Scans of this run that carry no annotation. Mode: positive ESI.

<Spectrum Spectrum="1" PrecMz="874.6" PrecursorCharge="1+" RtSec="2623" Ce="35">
<mz>857.5 856.4 855.6 851.8 838.3 828.5 827.5 819.9 800.5 792.1 786.6 744.4 743.8 735.1 730.0 647.4 626.3 583.4 567.2 566.3 565.3 551.4 550.5 549.3 546.6 533.5 485.2 421.4</mz>
<rel_int>26 24 15 13 5 10 8 5 100 5 19 28 34 6 8 5 6 14 18 6 21 14 13 33 7 20 6 8</rel_int>
</Spectrum>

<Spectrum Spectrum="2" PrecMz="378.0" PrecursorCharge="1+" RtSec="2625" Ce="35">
<mz>310.0</mz>
<rel_int>100</rel_int>
</Spectrum>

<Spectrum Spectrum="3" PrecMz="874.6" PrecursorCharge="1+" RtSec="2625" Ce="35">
<mz>857.6 856.6 855.4 852.6 851.9 828.2 827.3 800.6 799.7 792.3 789.5 787.8 786.7 777.3 775.4 765.6 745.2 744.1 730.5 729.8 597.6 583.4 567.4 565.3 549.3 548.7 533.3 454.4</mz>
<rel_int>12 25 9 17 13 6 9 100 8 6 10 7 23 9 8 7 7 77 18 11 7 14 9 29 20 6 12 7</rel_int>
</Spectrum>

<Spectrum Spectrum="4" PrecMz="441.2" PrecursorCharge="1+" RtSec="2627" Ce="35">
<mz>431.9 423.2 385.2 367.1 365.0</mz>
<rel_int>8 100 3 2 2</rel_int>
</Spectrum>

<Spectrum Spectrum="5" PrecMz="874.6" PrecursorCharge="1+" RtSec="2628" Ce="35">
<mz>857.5 856.6 855.6 851.7 842.6 838.3 830.4 829.5 801.0 800.4 791.9 787.1 786.3 777.7 775.2 744.2 730.1 711.3 583.4 582.7 581.4 567.4 566.2 565.4 551.3 550.3 549.3 503.3</mz>
<rel_int>17 11 14 22 7 7 9 10 65 100 27 15 12 10 7 70 31 7 17 10 12 22 10 58 17 15 50 7</rel_int>
</Spectrum>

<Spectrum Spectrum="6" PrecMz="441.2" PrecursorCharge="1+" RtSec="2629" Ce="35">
<mz>431.9 423.2 385.1 367.2 365.1</mz>
<rel_int>11 100 4 3 2</rel_int>
</Spectrum>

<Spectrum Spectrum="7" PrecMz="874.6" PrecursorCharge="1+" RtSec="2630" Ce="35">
<mz>857.6 856.5 855.4 851.7 842.3 830.1 801.0 800.3 788.2 787.3 786.5 751.0 744.4 743.8 730.4 729.8 713.6 707.3 597.6 583.3 567.5 565.4 551.4 550.5 549.3 533.4 456.4 311.2</mz>
<rel_int>9 24 17 14 7 12 79 100 11 27 20 7 24 37 22 17 8 11 12 17 24 55 12 7 48 13 9 9</rel_int>
</Spectrum>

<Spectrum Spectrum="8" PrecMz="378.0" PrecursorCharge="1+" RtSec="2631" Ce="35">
<mz>309.9</mz>
<rel_int>100</rel_int>
</Spectrum>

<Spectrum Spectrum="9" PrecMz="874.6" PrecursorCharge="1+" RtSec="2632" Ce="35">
<mz>857.4 856.7 855.6 854.8 852.1 831.5 830.4 828.3 815.4 800.6 798.6 789.4 787.6 786.9 744.4 743.8 730.0 711.3 708.3 567.4 566.4 565.4 551.4 550.3 549.3 535.4 533.4 469.4</mz>
<rel_int>21 22 25 6 30 6 7 11 6 100 7 12 6 25 29 52 33 6 11 32 15 58 26 8 41 9 12 6</rel_int>
</Spectrum>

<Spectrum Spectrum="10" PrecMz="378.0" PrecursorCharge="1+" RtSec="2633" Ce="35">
<mz>310.0</mz>
<rel_int>100</rel_int>
</Spectrum>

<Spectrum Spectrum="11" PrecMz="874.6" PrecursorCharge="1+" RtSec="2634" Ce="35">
<mz>857.6 856.5 855.4 852.2 831.4 830.1 828.0 805.6 801.0 800.3 791.5 789.7 786.6 746.0 744.0 730.5 729.8 567.4 566.4 565.4 551.4 550.4 549.3 546.6 533.3 439.3 421.2 309.2</mz>
<rel_int>16 39 15 18 7 8 8 11 46 100 11 5 14 9 79 5 17 29 21 50 15 8 51 6 13 5 6 6</rel_int>
</Spectrum>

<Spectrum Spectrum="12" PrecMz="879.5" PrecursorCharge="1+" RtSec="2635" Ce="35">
<mz>861.6 860.7 793.4 781.4 763.5 707.4 695.6 569.3 551.4</mz>
<rel_int>29 6 100 8 2 7 5 19 8</rel_int>
</Spectrum>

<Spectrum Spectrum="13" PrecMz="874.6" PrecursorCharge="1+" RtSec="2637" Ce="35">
<mz>857.5 856.4 855.4 852.0 838.4 833.7 830.3 828.6 827.5 805.7 801.0 800.4 798.2 789.6 786.5 744.5 743.7 735.4 729.9 639.8 567.3 566.3 565.3 563.3 551.4 550.3 549.3 537.3</mz>
<rel_int>24 43 20 23 8 10 8 17 24 7 46 100 7 9 12 11 81 8 18 8 12 23 76 9 30 26 99 7</rel_int>
</Spectrum>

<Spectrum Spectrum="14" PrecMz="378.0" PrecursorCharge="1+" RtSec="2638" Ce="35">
<mz>310.0</mz>
<rel_int>100</rel_int>
</Spectrum>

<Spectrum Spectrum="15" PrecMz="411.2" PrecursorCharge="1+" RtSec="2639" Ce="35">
<mz>393.2</mz>
<rel_int>100</rel_int>
</Spectrum>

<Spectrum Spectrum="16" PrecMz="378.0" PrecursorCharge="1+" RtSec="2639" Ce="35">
<mz>310.0</mz>
<rel_int>100</rel_int>
</Spectrum>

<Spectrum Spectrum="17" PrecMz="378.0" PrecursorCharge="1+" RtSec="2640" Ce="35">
<mz>310.0</mz>
<rel_int>100</rel_int>
</Spectrum>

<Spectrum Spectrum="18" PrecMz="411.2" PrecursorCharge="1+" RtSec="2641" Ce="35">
<mz>393.2</mz>
<rel_int>100</rel_int>
</Spectrum>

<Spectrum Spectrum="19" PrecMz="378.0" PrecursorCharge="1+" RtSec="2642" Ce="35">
<mz>310.0</mz>
<rel_int>100</rel_int>
</Spectrum>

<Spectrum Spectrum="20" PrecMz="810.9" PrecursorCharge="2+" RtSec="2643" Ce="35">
<mz>1222.6 1221.5 1165.6 1164.5 1066.5 1065.5 994.4 801.7 793.6 792.7 789.0 788.1 737.5 736.6 727.8 722.7 681.0 680.1 666.5 665.9 308.1</mz>
<rel_int>5 8 11 17 3 7 4 4 6 3 3 19 8 100 6 14 4 54 6 8 3</rel_int>
</Spectrum>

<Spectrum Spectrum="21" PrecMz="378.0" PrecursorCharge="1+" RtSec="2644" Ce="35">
<mz>310.0</mz>
<rel_int>100</rel_int>
</Spectrum>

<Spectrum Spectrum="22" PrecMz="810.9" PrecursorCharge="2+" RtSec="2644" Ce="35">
<mz>1222.6 1221.6 1166.6 1165.6 1164.6 1066.5 1065.5 995.4 994.4 801.6 794.1 793.2 788.1 764.3 737.0 736.4 728.6 727.8 722.6 680.5 679.8 671.4 666.9 666.1 538.3 456.2 439.3 308.3</mz>
<rel_int>6 14 3 16 28 5 12 4 7 6 5 16 30 2 75 100 2 8 21 41 48 3 3 23 3 3 2 3</rel_int>
</Spectrum>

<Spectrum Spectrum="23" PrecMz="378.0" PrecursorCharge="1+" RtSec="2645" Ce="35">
<mz>310.0</mz>
<rel_int>100</rel_int>
</Spectrum>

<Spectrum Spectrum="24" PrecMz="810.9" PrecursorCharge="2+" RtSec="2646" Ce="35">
<mz>1222.6 1221.6 1165.6 1164.5 1066.5 1065.5 994.5 801.6 794.0 793.2 788.5 787.9 737.4 736.6 727.7 723.0 722.4 681.0 680.1 666.1 308.1</mz>
<rel_int>4 7 10 19 4 7 5 3 4 8 11 10 9 100 5 7 7 6 51 14 2</rel_int>
</Spectrum>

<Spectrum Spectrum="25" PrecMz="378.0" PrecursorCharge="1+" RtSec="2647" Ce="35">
<mz>310.0</mz>
<rel_int>100</rel_int>
</Spectrum>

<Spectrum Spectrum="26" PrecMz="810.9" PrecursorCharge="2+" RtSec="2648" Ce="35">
<mz>1222.6 1221.6 1165.6 1164.5 1066.5 1065.5 994.5 801.7 793.6 792.8 788.9 788.1 780.4 737.4 736.6 727.7 722.6 680.5 679.9 666.2 308.2</mz>
<rel_int>5 9 9 18 4 8 4 5 10 4 3 18 2 8 100 5 14 24 37 18 2</rel_int>
</Spectrum>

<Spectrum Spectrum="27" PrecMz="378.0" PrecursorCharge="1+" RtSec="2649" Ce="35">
<mz>310.0</mz>
<rel_int>100</rel_int>
</Spectrum>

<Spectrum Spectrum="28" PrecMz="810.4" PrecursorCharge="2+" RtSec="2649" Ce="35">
<mz>1222.7 1221.6 1165.5 1164.5 1066.5 1065.5 995.5 994.4 801.7 794.1 793.1 788.1 737.5 736.6 727.8 722.6 681.0 680.1 666.1 538.4 308.3</mz>
<rel_int>4 8 9 18 4 8 2 4 3 3 9 20 7 100 5 13 4 55 14 2 2</rel_int>
</Spectrum>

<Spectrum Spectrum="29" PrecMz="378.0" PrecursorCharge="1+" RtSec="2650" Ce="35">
<mz>310.0</mz>
<rel_int>100</rel_int>
</Spectrum>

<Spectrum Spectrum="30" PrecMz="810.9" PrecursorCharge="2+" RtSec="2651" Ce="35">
<mz>1222.6 1221.6 1165.6 1164.5 1066.4 1065.5 995.5 994.5 801.6 794.0 793.3 792.7 788.6 787.9 737.5 736.6 727.7 723.1 722.4 680.5 679.8 666.5 665.9 308.3</mz>
<rel_int>4 7 10 18 4 7 2 5 3 3 4 2 11 11 7 100 4 6 9 24 30 6 9 3</rel_int>
</Spectrum>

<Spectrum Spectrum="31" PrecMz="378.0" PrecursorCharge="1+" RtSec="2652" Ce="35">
<mz>310.0</mz>
<rel_int>100</rel_int>
</Spectrum>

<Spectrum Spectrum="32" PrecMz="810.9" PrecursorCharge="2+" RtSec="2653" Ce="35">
<mz>1222.7 1221.6 1166.5 1165.6 1164.5 1066.5 1065.5 995.5 994.4 801.7 794.0 793.2 788.6 787.9 737.4 736.6 728.6 727.8 722.6 680.5 679.8 671.4 666.0 439.2 308.2</mz>
<rel_int>4 7 2 11 18 3 7 2 4 3 4 9 10 11 7 100 3 5 15 26 30 3 14 2 2</rel_int>
</Spectrum>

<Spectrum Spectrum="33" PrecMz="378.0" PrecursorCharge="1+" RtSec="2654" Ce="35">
<mz>310.0</mz>
<rel_int>100</rel_int>
</Spectrum>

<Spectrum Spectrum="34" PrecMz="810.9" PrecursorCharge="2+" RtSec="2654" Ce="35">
<mz>1358.7 1223.6 1222.6 1221.6 1166.6 1165.6 1164.5 1066.5 1065.5 995.4 994.4 801.7 793.9 793.2 788.1 737.0 736.4 727.9 723.1 722.4 680.5 679.8 666.1 538.3 456.2 439.3 421.3 308.3</mz>
<rel_int>2 2 7 11 3 14 27 7 12 2 6 6 4 13 27 71 100 10 11 19 34 53 20 4 3 2 2 3</rel_int>
</Spectrum>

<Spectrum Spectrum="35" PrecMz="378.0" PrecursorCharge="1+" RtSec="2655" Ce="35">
<mz>310.0</mz>
<rel_int>100</rel_int>
</Spectrum>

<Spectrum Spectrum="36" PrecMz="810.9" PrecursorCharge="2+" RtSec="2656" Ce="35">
<mz>1222.6 1221.6 1165.6 1164.5 1066.5 1065.5 995.5 994.4 801.6 794.0 793.3 788.2 737.4 736.6 727.7 722.7 680.9 680.1 666.1 308.3</mz>
<rel_int>4 7 8 17 4 7 2 4 3 3 7 18 9 100 5 15 5 56 14 2</rel_int>
</Spectrum>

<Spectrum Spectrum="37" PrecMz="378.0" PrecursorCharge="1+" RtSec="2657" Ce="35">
<mz>310.0</mz>
<rel_int>100</rel_int>
</Spectrum>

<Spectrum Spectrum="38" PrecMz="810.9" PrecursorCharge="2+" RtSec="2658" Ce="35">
<mz>1222.6 1221.6 1166.6 1165.6 1164.6 1066.5 1065.5 995.4 994.5 801.6 793.6 792.7 789.0 788.1 737.0 736.4 727.8 723.0 722.4 680.5 679.9 671.4 666.1 626.3 538.2 456.2 439.1 308.2</mz>
<rel_int>7 12 3 17 27 6 13 3 7 5 12 5 4 32 74 100 7 10 14 35 48 3 25 3 3 4 4 4</rel_int>
</Spectrum>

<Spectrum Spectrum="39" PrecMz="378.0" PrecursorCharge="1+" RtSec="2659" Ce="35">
<mz>310.0</mz>
<rel_int>100</rel_int>
</Spectrum>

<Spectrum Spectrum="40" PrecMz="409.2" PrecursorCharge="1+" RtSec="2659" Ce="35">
<mz>391.1 353.1 337.1</mz>
<rel_int>3 22 100</rel_int>
</Spectrum>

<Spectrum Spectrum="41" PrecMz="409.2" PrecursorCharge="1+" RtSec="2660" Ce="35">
<mz>391.2 353.2 337.1</mz>
<rel_int>2 24 100</rel_int>
</Spectrum>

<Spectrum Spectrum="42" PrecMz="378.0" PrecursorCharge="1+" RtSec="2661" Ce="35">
<mz>310.0</mz>
<rel_int>100</rel_int>
</Spectrum>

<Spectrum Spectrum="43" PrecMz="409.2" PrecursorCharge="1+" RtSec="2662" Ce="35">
<mz>391.2 353.1 337.1</mz>
<rel_int>3 23 100</rel_int>
</Spectrum>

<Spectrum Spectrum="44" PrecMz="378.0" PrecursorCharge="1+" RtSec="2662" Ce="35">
<mz>310.0</mz>
<rel_int>100</rel_int>
</Spectrum>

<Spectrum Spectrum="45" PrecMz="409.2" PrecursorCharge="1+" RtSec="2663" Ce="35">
<mz>391.2 353.1 337.1</mz>
<rel_int>3 24 100</rel_int>
</Spectrum>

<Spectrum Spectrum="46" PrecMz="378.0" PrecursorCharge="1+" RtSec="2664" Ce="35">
<mz>310.0</mz>
<rel_int>100</rel_int>
</Spectrum>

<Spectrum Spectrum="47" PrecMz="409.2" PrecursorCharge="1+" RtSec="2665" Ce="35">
<mz>391.3 353.1 337.1</mz>
<rel_int>3 23 100</rel_int>
</Spectrum>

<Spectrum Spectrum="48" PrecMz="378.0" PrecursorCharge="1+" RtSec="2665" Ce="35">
<mz>310.0</mz>
<rel_int>100</rel_int>
</Spectrum>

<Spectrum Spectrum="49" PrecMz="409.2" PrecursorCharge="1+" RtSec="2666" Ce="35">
<mz>391.2 353.3 337.1</mz>
<rel_int>5 24 100</rel_int>
</Spectrum>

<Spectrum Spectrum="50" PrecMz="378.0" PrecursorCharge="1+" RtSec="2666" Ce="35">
<mz>310.0</mz>
<rel_int>100</rel_int>
</Spectrum>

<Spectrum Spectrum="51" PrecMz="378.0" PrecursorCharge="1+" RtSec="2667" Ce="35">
<mz>310.0</mz>
<rel_int>100</rel_int>
</Spectrum>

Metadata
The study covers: Glycyrrhiza glabra, Glycyrrhiza pallidiflora, Glycyrrhiza uralensis
Instrument: LTQ-FT (Thermo Fisher Scientific)
Sample: organism: Glycyrrhiza pallidiflora; isolate: KDRI2022_SE34_GP0001; tissue: leaf
Title: Comparison of leaf metabolits among Glycyrrhiza species
